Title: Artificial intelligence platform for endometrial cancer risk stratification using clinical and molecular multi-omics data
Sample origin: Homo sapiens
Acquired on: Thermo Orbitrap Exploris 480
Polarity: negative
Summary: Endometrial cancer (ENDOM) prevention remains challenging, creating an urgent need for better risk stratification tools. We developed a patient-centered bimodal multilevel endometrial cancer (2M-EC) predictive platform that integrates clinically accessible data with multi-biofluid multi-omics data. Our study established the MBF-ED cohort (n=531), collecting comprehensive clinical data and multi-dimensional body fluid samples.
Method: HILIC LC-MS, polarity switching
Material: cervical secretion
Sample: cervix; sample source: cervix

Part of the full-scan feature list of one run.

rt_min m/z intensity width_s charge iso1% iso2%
3.70 524.278 1.2e6 5 1 34 -
3.70 409.236 5.8e5 5 - - -
3.70 540.331 5.2e5 7 - - -
3.70 636.350 3.6e5 4 1 38 -
3.70 435.252 3.5e5 21 - - -
3.70 254.034 3.3e5 7 - - -
3.70 526.294 3.1e5 11 - - -
3.70 593.357 2.6e5 4 - - -
3.70 385.235 2.6e5 6 - - -
3.70 141.924 2.0e5 12 - - -
3.70 226.120 1.7e5 8 - - -
3.70 130.087 1.6e5 13 - - -
3.70 483.318 1.5e5 5 - - -
3.71 198.114 9.7e5 7 - - -
3.71 73.030 6.5e5 7 - - -
3.71 566.383 3.4e5 5 - - -
3.71 568.398 1.5e5 4 - - -
3.72 258.135 1.7e5 7 - - -
3.72 413.277 1.4e5 5 - - -
3.73 500.278 2.4e6 5 1 27 -
3.73 552.331 4.3e5 5 1 34 -
3.73 502.295 3.5e5 6 - - -
3.73 711.942 2.8e5 8 1 27 -
3.73 495.273 2.6e5 5 - - -
3.73 390.006 1.9e5 19 - - -
3.73 541.334 1.7e5 9 - - -
3.73 212.060 1.7e5 7 - - -
3.74 228.124 1.8e6 7 1 16 -
3.74 127.001 2.2e5 29 - - -
3.74 466.295 2.1e5 7 - - -
3.74 504.284 2.0e5 8 - - -
3.75 485.092 8.5e5 9 1 21 -
3.75 596.305 2.7e5 8 1 28 -
3.76 144.067 1.3e6 7 1 7 -
3.76 466.330 6.2e5 5 1 23 -
3.76 206.155 6.0e5 33 - - -
3.76 540.367 4.4e5 5 1 28 -
3.76 526.316 2.5e5 5 - - -
3.76 184.134 2.1e5 5 - - -
3.78 476.278 1.7e6 5 1 25 -
3.78 313.119 7.0e5 11 1 19 -
3.78 738.959 3.2e5 12 - - -
3.78 221.060 1.6e5 5 - - -
3.79 452.278 2.4e6 5 1 25 -
3.79 273.128 1.3e6 5 1 13 -
3.79 275.104 2.1e5 6 - - -
3.79 116.072 1.6e5 13 - - -
3.79 236.004 1.4e5 8 - - -
3.80 242.140 1.0e6 6 1 12 -
3.80 246.135 7.4e5 7 1 11 -
3.81 143.108 3.7e5 8 - - -
3.81 773.805 1.8e5 16 - - -
3.81 506.266 1.4e5 6 - - -
3.82 73.030 6.0e5 17 - - -
3.82 99.009 1.5e5 5 - - -
3.83 617.924 3.6e5 9 - - -
3.83 204.067 2.2e5 8 - - -
3.84 765.972 2.0e5 6 - - -
3.85 103.040 8.5e5 13 - - -
3.85 112.988 7.0e5 69 - - -
3.85 122.976 6.0e5 35 - - -
3.85 713.474 5.3e5 7 1 41 36
3.85 340.188 1.8e5 5 - - -
3.87 740.492 3.2e5 5 1 61 -
3.87 235.082 2.0e5 7 - - -
3.87 438.299 1.8e5 5 - - -
3.89 105.989 2.0e5 35 - - -
3.90 210.038 5.0e5 5 - - -
3.90 146.983 3.0e5 14 - - -
3.90 90.981 1.4e5 11 - - -
3.91 194.049 4.0e5 5 - - -
3.91 488.092 3.6e5 19 - - -
3.91 379.087 3.4e5 6 - - -
3.91 325.032 2.7e5 7 - - -
3.91 352.051 2.3e5 6 - - -
3.91 835.747 1.9e5 30 - - -
3.91 352.125 1.8e5 4 - - -
3.92 786.790 4.6e5 33 - - -
3.92 215.140 2.0e5 7 - - -
3.92 924.880 1.5e5 5 - - -
3.93 217.012 2.3e6 8 1 9 11
3.93 71.014 1.6e6 8 - - -
3.93 223.009 9.6e5 8 - - -
3.93 125.097 5.5e5 7 - - -
3.93 243.968 4.7e5 8 - - -
3.93 313.052 4.4e5 5 - - -
3.93 298.128 4.3e5 5 - - -
3.93 208.096 3.7e5 6 - - -
3.94 208.062 4.5e5 7 - - -
3.94 848.826 3.0e5 3 - - -
3.94 330.149 2.1e5 7 - - -
3.94 343.213 1.6e5 5 - - -
3.94 172.955 1.5e5 5 - - -
3.95 262.025 1.8e6 8 - - -
3.95 284.007 9.1e5 7 - - -
3.95 256.975 3.3e5 7 - - -
3.95 299.981 3.3e5 6 - - -
3.95 174.002 2.7e5 15 - - -
3.95 897.860 1.5e5 7 - - -
3.96 241.001 8.6e5 7 - - -
